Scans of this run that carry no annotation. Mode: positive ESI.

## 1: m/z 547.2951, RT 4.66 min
strong (>30%): 111.0771 113.1085 120.0752 123.0421 149.0579 202.0609 202.1147 232.1348 241.1143 257.0989 257.1245 265.1346 266.2164 277.1868 293.1812 293.2050 293.9997 295.1851 304.0910 354.6538 359.0944 363.1339 378.1424 390.8495 393.9129 403.2629 435.1437 462.7010 465.9391 484.2591 515.2941 527.3337 544.3388 545.2742 545.3162 547.2886

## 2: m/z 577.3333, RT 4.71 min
strong (>30%): 337.1990 575.3157 577.3324
medium (5-30%): 93.0693 127.0710 208.1615 213.0952 215.0725 270.9763 279.1693 297.7630 309.1279 309.1733 350.2008 359.3103 365.1579 368.2541 388.6893 389.2082 395.7134 403.1520 403.2200 412.2546 417.2241 463.2889 464.2662 466.2755 466.7827 489.2444 489.4733 496.5043 541.2519 559.4146 561.3000 562.1813 575.1530

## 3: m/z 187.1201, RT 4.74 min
strong (>30%): 187.1222
medium (5-30%): 105.0692 123.0800 124.1200 124.9930 151.0430 155.1358 163.1091 163.1137 167.0371 168.1064 169.0263 169.1221 169.9774 170.0656 185.0876 185.1201
weak (<5%): 123.1176

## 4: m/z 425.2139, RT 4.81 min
strong (>30%): 105.8887 109.1037 121.0654 141.0948 143.1098 235.1286 248.1311 270.3340 290.1460 291.6805 311.2306 319.1030 332.6660 352.1211 355.1078 395.2299 407.2540 423.1978 423.2395 425.2108
medium (5-30%): 181.0854 197.1375 202.1687 211.1323 231.1202 239.1498 273.0998 307.1533 307.2056 338.1118 386.4121 389.2539 402.0531 405.2602 409.1521 416.1426

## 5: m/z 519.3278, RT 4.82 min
strong (>30%): 82.1157 109.0975 177.0900 207.1001 213.0717 218.0834 245.0277 245.7479 251.1250 251.1786 294.1708 305.8329 308.3406 320.1245 331.1868 333.6835 353.2352 355.2360 358.2054 378.2242 400.2594 407.1739 415.1933 418.7863 466.2792 479.0573 485.1449 487.3062 492.3701 501.2842 501.3318 502.2726 516.2321 516.2884 517.2818 517.3104

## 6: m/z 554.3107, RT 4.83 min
strong (>30%): 125.0863 143.1045 149.0581 149.1051 184.0864 201.8378 206.1645 215.1103 219.2313 227.0475 229.1306 261.1072 262.0762 267.1106 309.1805 311.1921 331.2158 368.1429 368.2117 393.1909 396.0219 412.1976 415.2501 443.1918 488.7376 495.2539 498.3460 499.1505 513.2698 516.3361 521.3731 540.3024 545.9568 551.2247 552.3412 554.3142

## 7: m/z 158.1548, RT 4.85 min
strong (>30%): 99.0794 102.0935 127.0621 154.9946 158.1526

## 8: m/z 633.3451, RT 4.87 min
strong (>30%): 184.0788 189.1305 207.1089 227.1167 233.1189 267.1532 309.2616 331.1835 347.2237 353.1832 356.8509 363.2334 376.1913 397.2432 413.2615 416.2245 417.2729 469.0345 499.2401 499.7338 548.3458 557.3546 563.1964 597.3151 606.3384 610.4328 612.3177 615.2566 617.3517 627.6161 628.1697 630.2916 631.3131 631.7165 633.3502
medium (5-30%): 182.0537

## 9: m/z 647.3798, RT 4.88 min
strong (>30%): 93.0981 99.0793 123.0799 171.9447 179.1010 187.0994 227.1377 257.1283 307.2016 318.1727 331.1799 333.1714 351.2408 359.1557 363.1689 363.1993 365.1269 365.1820 388.1794 409.2082 433.2179 435.2128 437.2123 442.2500 443.2677 473.2207 494.1167 577.8292 611.3134 616.1639 625.8721 629.3150 631.1813 640.7482 644.3956 645.2871

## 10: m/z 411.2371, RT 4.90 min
strong (>30%): 194.1667 392.2398 411.2333
medium (5-30%): 106.0566 117.0779 149.0968 189.0862 223.0996 223.1710 227.1611 229.0429 231.1321 235.1009 263.2080 283.1367 291.0143 299.1067 326.0341 338.1115 339.3350 366.0793 367.0930 368.9143 371.4571 373.2353 375.1951 375.2645 377.2296 389.7014 393.2220 394.1342 394.2409 404.0747 408.7010 409.2191 409.2448

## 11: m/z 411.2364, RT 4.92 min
strong (>30%): 171.0632 209.0032 411.2304
medium (5-30%): 97.0646 108.9997 109.0516 111.0834 125.0638 131.0843 136.0760 147.0816 165.0924 183.1129 235.1253 249.1446 251.1151 294.1874 321.1932 331.1826 341.2295 352.2067 353.7099 356.1923 359.2377 376.2328 377.2141 377.2643 379.1959 387.6883 391.2274 393.2326 395.1583 399.2560 403.2549 408.2383 409.2480

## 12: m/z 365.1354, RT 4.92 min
strong (>30%): 365.1338
medium (5-30%): 106.8945 109.1015 125.0950 144.0798 149.0919 155.1279 167.0649 175.0377 177.9941 189.0971 207.0711 210.9442 221.1491 227.0681 243.0964 263.0337 264.1647 268.0414 285.1666 290.8887 301.0996 303.2170 309.2216 317.1927 318.6869 323.0830 327.0771 331.1863 339.8888 363.1187 363.1756 363.2152

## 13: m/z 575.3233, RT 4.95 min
strong (>30%): 143.0686 167.0649 171.0997 207.1313 209.1154 211.1466 213.1063 227.1281 235.1345 249.1519 253.1030 256.0883 259.2064 328.7964 335.1985 349.1467 350.2044 365.1355 365.2040 367.1922 371.2078 379.2425 381.2102 407.2658 432.8772 436.2380 461.2765 501.3045 543.2993 559.1826 563.2234 570.2075 572.3199 572.8293 573.3487 575.3213

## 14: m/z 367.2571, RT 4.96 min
strong (>30%): 367.2585
medium (5-30%): 122.0330 124.0110 128.0598 154.0317 189.2012 197.0452 197.1290 208.2098 211.9196 225.1020 226.2172 227.2212 245.1646 247.1756 270.7890 275.9919 280.1707 281.7587 284.3136 288.0342 293.1643 311.1848 313.1436 313.1858 340.3735 341.1230 349.2316 351.2214 361.2477 362.0993 365.1350 365.1996 365.2497

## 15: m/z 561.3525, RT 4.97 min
strong (>30%): 113.8761 121.0675 146.0407 190.1277 194.0919 198.0915 249.1447 268.1588 281.1577 312.3727 317.1610 321.1505 333.2325 337.1992 355.1152 360.2496 364.2348 379.1767 405.1759 419.2340 420.2371 421.2210 430.7473 431.1109 465.2779 477.7421 485.2453 492.3299 503.2763 527.3660 531.1528 545.2635 545.3054 545.3505 550.7195 559.3066

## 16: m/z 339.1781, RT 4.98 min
strong (>30%): 339.1789
medium (5-30%): 177.1136 337.1062 337.1895 337.2018
weak (<5%): 109.0994 127.1020 133.0629 157.0825 167.0649 179.0765 180.0740 182.0747 183.1398 191.1031 203.1006 219.0689 225.1108 228.1070 267.1948 275.0931 275.7769 276.1406 286.1320 295.1064 295.2154 297.0791 301.1445 305.2061 306.1144 306.2049 307.1914 317.1395 319.1588 322.6681 323.2296

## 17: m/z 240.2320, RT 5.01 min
strong (>30%): 240.2321
medium (5-30%): 97.0666 121.0828 133.0836 151.0744 153.0846 159.9619 163.0732 179.1378 181.0878 187.1017 195.1332 197.0200 198.0270 203.1319 221.1508 223.1384 223.1681 230.1136
weak (<5%): 108.0894 125.0861 222.0901

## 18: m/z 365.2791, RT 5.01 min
strong (>30%): 365.2741
medium (5-30%): 123.0797 133.0974 145.0994 160.9870 177.0845 183.0645 183.1668 209.1040 216.1534 241.2381 253.1537 262.2081 263.1597 263.2081 281.2077 281.7019 292.3640 294.1568 307.2764 318.9358 327.1240 329.2911 344.1588 349.1989 363.1599 363.2000

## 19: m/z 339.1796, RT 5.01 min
strong (>30%): 119.0481 139.1158 146.1081 164.0788 226.2262 237.0889 240.2315 245.1209 306.2086 337.1001 337.1604 337.1967 339.1767
medium (5-30%): 135.1165 169.1009 207.1801 219.1750 228.9617 232.2289 238.0614 248.9971 257.1852 293.0416 297.1754 321.6679

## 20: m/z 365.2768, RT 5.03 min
strong (>30%): 109.8849 145.8560 179.0398 211.1125 240.2381 240.8246 245.1184 249.0825 262.2220 262.9570 272.1079 280.7647 291.2665 302.9130 303.3011 307.2780 317.1263 318.1373 324.1330 329.1873 331.2561 335.7159 356.4038 362.7596 363.1425 363.2119 365.2756
medium (5-30%): 232.1415 269.0859 321.0622 334.0914 360.2657 363.1691

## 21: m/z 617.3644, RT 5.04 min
strong (>30%): 617.3655
medium (5-30%): 171.1002 179.1250 197.0876 209.0498 228.1288 229.0857 233.0704 258.1124 265.1077 291.2189 307.2656 349.1998 352.1667 393.1639 415.2355 452.7467 453.2339 468.2505 485.0799 498.2046 517.2736 528.1218 559.3112 561.3041 562.3515 574.3468 590.2924 599.2650 599.3943 600.3839 601.3890 606.3142 606.6867 615.0446 615.6223

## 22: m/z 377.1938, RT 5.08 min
strong (>30%): 243.2174 375.2105 377.1947
medium (5-30%): 97.0647 99.0395 113.0598 124.9815 175.7838 180.1489 182.0372 189.0835 191.0619 203.0581 231.1533 247.0880 258.0125 277.1670 303.2309 323.1259 333.1743 358.2765 361.2059 367.1655 369.1858 375.1411 375.1758 375.2568 375.3724
weak (<5%): 186.0089

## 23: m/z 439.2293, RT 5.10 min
strong (>30%): 123.0490 437.2330 439.2256
medium (5-30%): 112.0697 117.0307 139.0761 198.1003 201.0893 207.1318 216.9974 229.1760 237.1506 242.2288 243.9573 249.1043 257.0899 275.0839 279.1360 297.1279 303.1657 337.1504 358.3526 369.1254 373.1169 375.2537 375.6703 403.1679 411.2933 413.0996 423.2668 425.0458 432.6959 436.1682 436.2698 437.2732 437.2888

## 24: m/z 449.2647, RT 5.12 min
strong (>30%): 105.9032 137.0951 139.0785 145.0541 189.1304 209.1504 224.1240 227.1286 240.0961 255.9805 267.1651 275.1566 292.1093 325.1477 329.6639 330.1085 333.2410 346.1637 359.2612 361.1992 376.2183 385.0953 393.4637 414.2209 447.2311 447.2784
medium (5-30%): 109.0623 134.1007 253.1764 287.2043 305.1756 337.2345 355.1721 363.2106 403.2116 433.2550

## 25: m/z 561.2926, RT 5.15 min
strong (>30%): 95.0497 132.0319 153.0896 166.0940 175.1406 184.0732 185.0818 202.1008 207.1057 227.1280 237.1135 245.1335 274.8987 337.1016 341.1453 362.4215 374.1796 375.1895 375.2648 386.2557 397.2166 409.2246 416.2605 443.1916 446.2010 465.3254 473.2806 474.1990 487.2249 492.2153 528.2854 543.2643 545.3359 547.3107 547.3620 558.2891

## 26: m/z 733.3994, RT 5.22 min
strong (>30%): 251.1849 351.1769 425.2465 465.2096 473.2288 545.3025 546.1707 715.4257 733.3896
medium (5-30%): 107.0491 107.0861 164.1197 185.1333 239.0915 291.1132 299.0830 304.6783 313.0769 315.2041 331.2048 335.7007 391.1767 394.1821 419.2466 457.2377 475.1532 526.3294 545.3430 630.3508 673.3769 676.3965 680.4039 682.3938 694.3942 699.2647 726.3058

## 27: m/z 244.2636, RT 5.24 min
strong (>30%): 244.2606
medium (5-30%): 97.0999 110.1309 122.0000 129.0323 134.8944 135.0517 149.0579 201.0211 204.2482 223.1471 225.1855 226.1752
weak (<5%): 140.0186 222.1760

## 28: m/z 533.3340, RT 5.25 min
strong (>30%): 125.0015 153.0894 157.0875 173.7970 193.1225 199.0983 204.0974 213.1411 217.1376 245.1395 246.1408 247.0347 285.2068 312.1544 319.1453 332.1685 345.2284 361.1954 374.2162 387.2103 436.8283 443.2372 443.9792 459.1201 463.2577 467.2245 496.2945 498.2986 501.1572 511.2058 515.3206 516.3307 518.3337 530.9552 531.2999 531.3661

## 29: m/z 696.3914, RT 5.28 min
strong (>30%): 189.0834 485.2801 534.7180 647.6674 694.3375 694.4319 696.3909
medium (5-30%): 133.0812 153.0870 171.1361 213.0771 227.1221 282.1262 307.1390 319.1844 330.1656 333.2032 342.2007 365.1278 375.2605 379.2036 381.2061 404.2026 418.2318 509.2231 531.0194 559.3377 569.3189 575.1991 601.3090 615.3861 643.3438 679.3234 688.3224 693.3894 693.9117

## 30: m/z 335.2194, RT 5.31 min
strong (>30%): 335.2201
medium (5-30%): 105.0670 106.0322 141.0973 153.0872 167.8404 172.0567 174.0939 178.8159 189.1001 191.1062 209.1589 221.0800 223.0851 230.8723 245.1461 248.7712 271.0972 273.2151 275.1629 275.7245 279.2223 281.2214 301.1622 306.0800 306.1985 306.2646 310.1362 310.2484 317.0479 319.2312 333.1649 333.2025

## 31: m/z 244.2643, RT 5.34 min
strong (>30%): 244.2634
medium (5-30%): 115.8965 130.9728 133.0998 143.0759 143.1044 173.1392 176.1905 183.0107 187.0882 196.7911 199.1238 219.0721 226.2464 242.2935
weak (<5%): 111.8673 136.9621 198.0468

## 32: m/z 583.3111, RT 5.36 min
strong (>30%): 581.3563 583.3111
medium (5-30%): 105.9399 107.0819 171.1362 177.1640 203.1121 211.0918 213.1005 224.1445 235.1773 246.1410 261.1167 275.1561 285.0525 297.1926 305.1368 334.1706 361.2174 381.2375 383.2182 397.2226 409.2244 437.7985 451.2223 490.2300 494.0494 508.8598 523.2240 525.3888 529.2601 549.2960 567.3834 569.2740 581.3208 581.5275

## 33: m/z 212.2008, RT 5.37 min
strong (>30%): 105.0343 212.2028
medium (5-30%): 125.0973 129.9815 141.0900 141.8215 142.1013 144.0560 150.0657 195.1388 200.1249

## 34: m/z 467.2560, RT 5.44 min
strong (>30%): 467.2516
medium (5-30%): 100.9663 125.0640 137.1296 171.1383 175.1486 218.1040 224.1089 228.1465 233.9369 241.1425 247.1290 254.1018 279.1491 295.1548 314.1238 325.1869 331.1723 335.1831 349.1918 363.1458 366.9867 367.2575 389.1403 390.2719 411.6563 415.2785 431.2345 437.2327 446.3148 456.7527 458.2470 464.7944 465.2429 465.2800 465.3771

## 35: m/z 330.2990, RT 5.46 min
strong (>30%): 294.2786 295.2885
medium (5-30%): 128.8924 146.0577 155.1059 169.0856 171.1104 177.0874 177.1642 185.0115 209.0438 211.2077 229.2391 233.1187 243.0192 249.2455 251.2007 257.2430 264.2784 266.2721 267.8724 279.0893 287.1523 292.2656 295.0557 295.2266 295.3463 297.2478 300.1442 310.2029 310.2449 312.3027 313.2602 313.2939 315.0452
weak (<5%): 134.0361

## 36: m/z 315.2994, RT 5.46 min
strong (>30%): 141.0973 254.2421 298.2723
medium (5-30%): 128.0983 134.9987 143.1164 144.0059 149.0556 177.1616 181.1202 197.1516 207.1058 207.1775 208.2072 223.2011 227.0325 227.2065 245.0745 250.2647 255.2573 256.1619 257.2238 268.2211 274.8659 275.1299 279.2356 280.2643 281.2548 281.9729 299.1588 299.2827 301.0966

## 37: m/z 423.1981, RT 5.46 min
strong (>30%): 423.2038
medium (5-30%): 105.0650 121.0677 135.0750 149.0922 166.1044 167.1501 201.1711 221.1570 227.1285 247.0789 249.2235 265.1203 285.1805 291.1608 310.1678 313.0418 323.1407 325.1618 336.0547 338.6869 359.1327 370.2464 377.7367 385.1849 389.2778 390.3113 392.7452 400.1480 405.2685 406.2227 407.2503 412.2219 420.2662 421.2093 421.2575

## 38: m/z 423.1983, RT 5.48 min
strong (>30%): 423.1978
medium (5-30%): 151.0648 154.9745 155.1728 177.1165 193.1561 198.7786 208.1096 214.0228 223.1238 252.1290 257.7412 271.0121 276.2039 293.1680 302.0991 310.0836 310.1367 313.1932 329.1435 339.2549 341.2337 353.2539 362.1073 365.1284 377.2340 377.3152 381.1952 387.1953 393.2384 407.2345 415.2259 416.1917 420.2866 421.2528 421.6505

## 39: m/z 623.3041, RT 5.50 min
strong (>30%): 621.3980 623.2976
medium (5-30%): 151.0719 187.1100 191.1088 229.0882 229.7726 253.1316 267.0258 267.1299 268.2208 279.1555 291.1741 339.6762 359.2266 365.1433 372.2594 378.2123 379.2155 381.2337 392.2006 393.3366 421.2946 447.2231 470.6989 472.2807 487.1588 487.2028 503.2317 571.2538 607.3473 618.4142 620.3510 620.3868 621.3501 621.7895

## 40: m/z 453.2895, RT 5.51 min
strong (>30%): 109.0600 140.8962 251.1942 261.1102 263.1662 273.1458 274.1335 278.1488 280.1574 302.1161 314.1976 340.8548 350.0921 350.2113 360.9519 366.0871 398.2189 399.2522 419.3074 423.2210 439.2823 451.2660 451.3406 453.2898
medium (5-30%): 221.0413 229.1454 251.1595 298.2813 305.1646 315.2180 323.2155 329.0095 390.1811 395.2258 405.2400 427.9141

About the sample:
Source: Homo sapiens
Mass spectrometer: maXis
Sample: method: electrospray ionization (positive), C18 reverse phase, maXis Impact; extract: ethanol-water (1:1); clinical group: healthy; material: skin swab
Data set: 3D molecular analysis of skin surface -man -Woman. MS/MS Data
